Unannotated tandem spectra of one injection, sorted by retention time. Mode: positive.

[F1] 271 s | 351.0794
#ProductMz	Int.
177.090	1.000
349.193	0.561
349.156	0.311
178.095	0.289
105.030	0.149
257.089	0.136
261.083	0.123
235.079	0.118
155.105	0.114
202.093	0.114

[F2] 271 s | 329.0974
#ProductMz	Int.
177.088	1.000
149.058	0.868
105.032	0.698
178.094	0.132
151.109	0.129
293.206	0.123
327.071	0.102
215.134	0.092
234.086	0.086
192.109	0.083

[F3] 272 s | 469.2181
#ProductMz	Int.
433.261	1.000
261.105	0.843
467.251	0.764
165.088	0.647
176.937	0.569
283.130	0.569
309.168	0.549
149.093	0.529
183.102	0.529
239.055	0.529

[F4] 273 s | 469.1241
#ProductMz	Int.
261.109	1.000
435.272	0.830
467.262	0.766
451.293	0.745
453.327	0.638
284.161	0.574
435.341	0.574
428.107	0.553
177.088	0.532
425.040	0.532

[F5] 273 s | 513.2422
#ProductMz	Int.
321.103	1.000
479.326	0.687
511.283	0.567
406.222	0.448
461.288	0.448
343.701	0.418
249.144	0.403
339.655	0.403
219.159	0.388
273.115	0.388

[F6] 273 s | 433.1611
#ProductMz	Int.
399.232	1.000
245.136	0.837
229.140	0.787
227.125	0.675
413.251	0.562
177.087	0.500
221.114	0.437
417.263	0.437
215.107	0.387
119.087	0.375

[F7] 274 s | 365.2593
#ProductMz	Int.
262.212	1.000
307.269	0.873
240.226	0.771
126.052	0.610
362.765	0.347
241.236	0.280
259.136	0.246
215.023	0.229
333.247	0.212
336.135	0.212

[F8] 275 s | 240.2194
#ProductMz	Int.
163.073	1.000
105.031	0.694
164.074	0.276
106.036	0.155
185.090	0.129
183.180	0.125
121.098	0.099
137.095	0.095
221.180	0.095
97.062	0.091

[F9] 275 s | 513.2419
#ProductMz	Int.
511.252	1.000
125.057	0.357
337.098	0.330
261.110	0.304
495.278	0.278
145.096	0.235
263.110	0.235
275.082	0.235
292.109	0.235
159.110	0.226

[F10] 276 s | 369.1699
#ProductMz	Int.
367.141	1.000
167.106	0.333
251.040	0.325
366.137	0.316
333.197	0.239
263.120	0.231
249.147	0.214
277.210	0.214
296.221	0.214
351.224	0.214

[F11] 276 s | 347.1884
#ProductMz	Int.
129.089	1.000
201.111	0.459
163.078	0.152
329.192	0.122
345.205	0.122
241.236	0.119
273.168	0.112
203.128	0.106
105.030	0.094
139.074	0.091

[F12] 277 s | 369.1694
#ProductMz	Int.
251.044	1.000
367.140	0.333
252.048	0.237
367.199	0.161
147.113	0.157
195.098	0.149
297.129	0.145
105.037	0.133
161.127	0.124
177.095	0.120

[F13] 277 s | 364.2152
#ProductMz	Int.
265.116	1.000
229.090	0.208
267.115	0.191
129.092	0.180
251.044	0.155
201.112	0.143
266.120	0.143
105.033	0.132
129.017	0.124
120.993	0.112

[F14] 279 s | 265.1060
#ProductMz	Int.
229.089	1.000
203.022	0.410
257.066	0.383
185.009	0.290
129.021	0.207
147.031	0.205
166.999	0.196
202.067	0.174
141.021	0.146
221.031	0.118

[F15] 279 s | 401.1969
#ProductMz	Int.
201.110	1.000
111.042	0.387
273.167	0.200
183.098	0.170
255.159	0.133
399.231	0.118
202.114	0.103
101.057	0.084
129.054	0.077
265.116	0.057

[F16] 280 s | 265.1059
#ProductMz	Int.
229.088	1.000
257.069	0.373
185.012	0.342
221.032	0.265
203.022	0.196
119.085	0.185
135.077	0.181
147.029	0.154
167.000	0.154
129.018	0.150

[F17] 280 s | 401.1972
#ProductMz	Int.
201.108	1.000
265.123	0.720
163.074	0.450
399.304	0.430
101.059	0.370
273.162	0.330
111.041	0.300
237.150	0.270
211.169	0.260
169.100	0.250

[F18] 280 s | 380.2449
#ProductMz	Int.
201.110	1.000
163.131	0.588
245.135	0.501
345.224	0.497
273.169	0.268
363.236	0.257
155.068	0.227
202.114	0.222
217.103	0.214
255.159	0.197

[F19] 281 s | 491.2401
#ProductMz	Int.
273.166	1.000
401.218	0.722
473.272	0.475
201.109	0.406
402.217	0.226
274.170	0.200
111.041	0.132
474.275	0.121
257.132	0.117
129.055	0.112

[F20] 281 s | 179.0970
#ProductMz	Int.
123.043	1.000
161.094	0.651
105.032	0.258
117.068	0.256
115.052	0.195
177.090	0.127
162.100	0.117
105.069	0.106
118.077	0.100
124.047	0.078

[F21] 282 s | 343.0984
#ProductMz	Int.
163.073	1.000
105.032	0.311
177.090	0.215
164.076	0.118
341.191	0.107
289.176	0.083
240.231	0.065
241.228	0.061
309.165	0.061
299.082	0.056

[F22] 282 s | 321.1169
#ProductMz	Int.
177.091	1.000
199.094	0.759
105.032	0.351
145.047	0.171
178.094	0.171
123.044	0.167
200.099	0.139
223.075	0.094
191.014	0.090
232.128	0.086

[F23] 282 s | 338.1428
#ProductMz	Int.
177.089	1.000
199.096	0.831
105.032	0.253
321.130	0.154
336.220	0.125
200.098	0.114
145.046	0.095
178.091	0.070
209.079	0.070
128.063	0.057

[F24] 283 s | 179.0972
#ProductMz	Int.
123.043	1.000
161.093	0.397
105.032	0.216
118.077	0.096
124.045	0.093
177.089	0.092
162.098	0.060
115.051	0.053
116.056	0.046
117.070	0.045

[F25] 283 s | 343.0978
#ProductMz	Int.
163.073	1.000
105.033	0.523
164.075	0.150
240.228	0.078
275.201	0.072
177.090	0.061
281.065	0.059
91.053	0.053
183.077	0.051
341.208	0.051

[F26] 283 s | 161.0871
#ProductMz	Int.
105.031	1.000
146.071	0.430
118.076	0.278
105.070	0.203
95.052	0.177
106.077	0.152
113.958	0.146
157.018	0.146
117.076	0.139
131.046	0.139

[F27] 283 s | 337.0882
#ProductMz	Int.
177.089	1.000
335.216	0.530
105.033	0.518
201.113	0.259
335.180	0.253
199.093	0.247
321.133	0.247
252.077	0.169
117.001	0.151
311.981	0.151

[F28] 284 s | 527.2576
#ProductMz	Int.
345.136	1.000
364.105	0.953
367.703	0.762
489.349	0.738
366.156	0.714
177.085	0.691
509.360	0.691
99.047	0.667
127.113	0.643
227.126	0.643

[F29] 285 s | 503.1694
#ProductMz	Int.
342.121	1.000
379.103	0.354
361.093	0.197
177.089	0.180
105.032	0.168
257.065	0.111
343.123	0.111
380.108	0.080
201.110	0.079
239.057	0.059

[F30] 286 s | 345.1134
#ProductMz	Int.
163.073	1.000
105.031	0.316
177.090	0.098
240.229	0.071
164.077	0.067
295.229	0.048
165.083	0.034
308.187	0.034

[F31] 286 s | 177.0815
#ProductMz	Int.
105.032	1.000
123.042	0.202
106.035	0.150
157.057	0.060
144.036	0.054
161.092	0.047
161.992	0.045
175.073	0.045
165.036	0.043
129.020	0.041

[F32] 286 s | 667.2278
#ProductMz	Int.
345.128	1.000
346.133	0.265
527.246	0.070
664.341	0.068
475.254	0.054
165.068	0.049
227.143	0.049
340.179	0.049
366.142	0.049
481.290	0.049

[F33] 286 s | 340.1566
#ProductMz	Int.
177.089	1.000
163.073	0.378
105.032	0.370
338.108	0.228
178.093	0.155
201.109	0.135
195.099	0.100
133.098	0.044
165.065	0.039
111.047	0.036

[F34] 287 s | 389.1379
#ProductMz	Int.
177.090	1.000
387.174	0.906
273.029	0.473
105.031	0.453
291.034	0.280
178.092	0.220
251.047	0.213
300.128	0.193
301.159	0.193
123.113	0.180

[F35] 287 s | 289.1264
#ProductMz	Int.
227.195	1.000
129.051	0.942
171.182	0.883
245.146	0.883
269.262	0.824
183.048	0.794
95.085	0.765
109.102	0.765
236.092	0.765
139.074	0.735

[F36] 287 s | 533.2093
#ProductMz	Int.
515.319	1.000
373.214	0.770
387.235	0.497
374.221	0.452
497.310	0.370
245.133	0.363
337.101	0.304
356.211	0.289
345.229	0.267
233.079	0.259

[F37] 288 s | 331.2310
#ProductMz	Int.
149.058	1.000
105.032	0.359
295.222	0.173
150.059	0.137
277.208	0.128
313.215	0.080
131.084	0.070
296.232	0.067
211.128	0.065
227.997	0.063

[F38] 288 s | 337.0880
#ProductMz	Int.
335.217	1.000
177.088	0.210
105.032	0.173
335.179	0.128
297.060	0.068
315.030	0.068
247.133	0.066
147.115	0.060
314.062	0.060
263.130	0.058

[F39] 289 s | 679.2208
#ProductMz	Int.
365.134	1.000
337.101	0.489
366.134	0.308
335.217	0.245
367.134	0.227
677.260	0.103
447.180	0.100
335.175	0.088
627.339	0.081
338.108	0.078

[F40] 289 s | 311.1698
#ProductMz	Int.
237.109	1.000
255.122	0.405
209.116	0.318
256.125	0.112
238.111	0.106
293.174	0.075
223.078	0.074
309.201	0.073
293.209	0.065
177.089	0.061

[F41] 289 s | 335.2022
#ProductMz	Int.
333.164	1.000
150.061	0.235
149.060	0.158
105.031	0.146
317.880	0.134
326.143	0.122
193.144	0.117
151.100	0.105
236.098	0.105
297.180	0.101

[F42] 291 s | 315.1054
#ProductMz	Int.
149.059	1.000
105.031	0.389
150.062	0.153
177.090	0.133
313.155	0.107
279.198	0.094
117.001	0.070
111.078	0.048
178.095	0.048
243.178	0.048

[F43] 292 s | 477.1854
#ProductMz	Int.
475.269	1.000
461.307	0.895
407.176	0.763
326.139	0.737
344.697	0.684
197.012	0.658
307.171	0.658
353.164	0.658
411.238	0.658
419.227	0.658

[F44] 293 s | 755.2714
#ProductMz	Int.
195.122	1.000
753.449	0.850
659.383	0.725
520.107	0.700
296.132	0.675
97.100	0.625
168.106	0.625
173.115	0.625
293.092	0.625
433.215	0.625

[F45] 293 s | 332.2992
#ProductMz	Int.
149.058	1.000
105.032	0.315
150.062	0.192
106.034	0.085
261.224	0.079
176.983	0.073
279.233	0.067
149.132	0.054
201.042	0.054
321.670	0.054

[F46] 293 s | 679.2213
#ProductMz	Int.
365.134	1.000
337.103	0.509
366.136	0.353
338.106	0.115
335.208	0.074
363.214	0.070
261.109	0.068
311.195	0.064
528.177	0.060
314.169	0.058

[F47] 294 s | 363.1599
#ProductMz	Int.
164.077	1.000
163.073	0.659
243.097	0.477
361.230	0.279
241.102	0.236
105.033	0.171
361.187	0.132
217.083	0.128
274.077	0.124
264.121	0.120

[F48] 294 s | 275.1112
#ProductMz	Int.
217.089	1.000
273.167	0.947
107.085	0.815
202.107	0.736
105.035	0.710
213.919	0.710
265.159	0.684
273.129	0.657
133.070	0.632
119.081	0.605

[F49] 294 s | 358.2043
#ProductMz	Int.
163.073	1.000
105.032	0.332
141.088	0.128
164.075	0.128
103.075	0.095
111.046	0.072
201.111	0.066
273.161	0.053
279.193	0.043
157.087	0.042

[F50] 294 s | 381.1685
#ProductMz	Int.
295.086	1.000
112.086	0.781
379.235	0.707
229.100	0.659
289.282	0.659
304.158	0.659
360.725	0.659
235.129	0.634
189.125	0.610
341.078	0.610

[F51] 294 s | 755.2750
#ProductMz	Int.
195.114	1.000
365.138	0.806
117.069	0.613
455.199	0.597
143.081	0.581
131.084	0.565
395.190	0.532
177.128	0.500
205.105	0.468
269.127	0.452

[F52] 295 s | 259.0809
#ProductMz	Int.
149.130	1.000
217.079	0.814
151.083	0.790
217.127	0.605
177.089	0.581
257.143	0.581
103.077	0.558
106.036	0.558
227.166	0.558
154.934	0.535

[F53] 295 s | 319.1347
#ProductMz	Int.
259.091	1.000
317.167	0.868
171.099	0.780
125.091	0.574
211.076	0.441
218.089	0.427
189.114	0.412
244.089	0.412
260.097	0.412
105.030	0.382

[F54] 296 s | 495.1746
#ProductMz	Int.
259.091	1.000
261.106	0.254
493.245	0.209
260.095	0.164
149.024	0.119
179.001	0.116
97.063	0.104
339.069	0.097
193.072	0.093
259.168	0.093

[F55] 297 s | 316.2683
#ProductMz	Int.
149.058	1.000
105.032	0.195
150.062	0.152
298.273	0.101
288.150	0.094
171.099	0.092
106.037	0.078
177.085	0.078
241.149	0.074
279.192	0.066

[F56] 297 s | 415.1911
#ProductMz	Int.
119.084	1.000
120.086	0.221
135.078	0.177
229.139	0.104
281.139	0.104
219.166	0.095
177.089	0.085
401.217	0.077
177.048	0.075
125.091	0.070

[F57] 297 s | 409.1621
#ProductMz	Int.
217.079	1.000
223.076	0.237
123.097	0.228
125.097	0.219
167.111	0.219
215.026	0.219
251.040	0.219
273.016	0.219
407.196	0.219
375.306	0.211

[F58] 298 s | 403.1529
#ProductMz	Int.
201.110	1.000
129.052	0.552
401.214	0.467
183.100	0.305
329.159	0.281
163.072	0.264
105.031	0.249
111.038	0.150
202.113	0.138
387.194	0.121

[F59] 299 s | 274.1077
#ProductMz	Int.
167.072	1.000
141.070	0.618
169.080	0.539
154.057	0.472
153.053	0.438
168.081	0.427
257.245	0.427
256.111	0.416
241.088	0.393
105.029	0.337

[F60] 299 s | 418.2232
#ProductMz	Int.
401.215	1.000
201.110	0.456
402.216	0.236
329.157	0.173
183.103	0.061
129.053	0.060
101.059	0.052
217.079	0.050
311.142	0.047
330.160	0.040

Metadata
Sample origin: Homo sapiens
Mass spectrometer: maXis
Material: skin swab
Study: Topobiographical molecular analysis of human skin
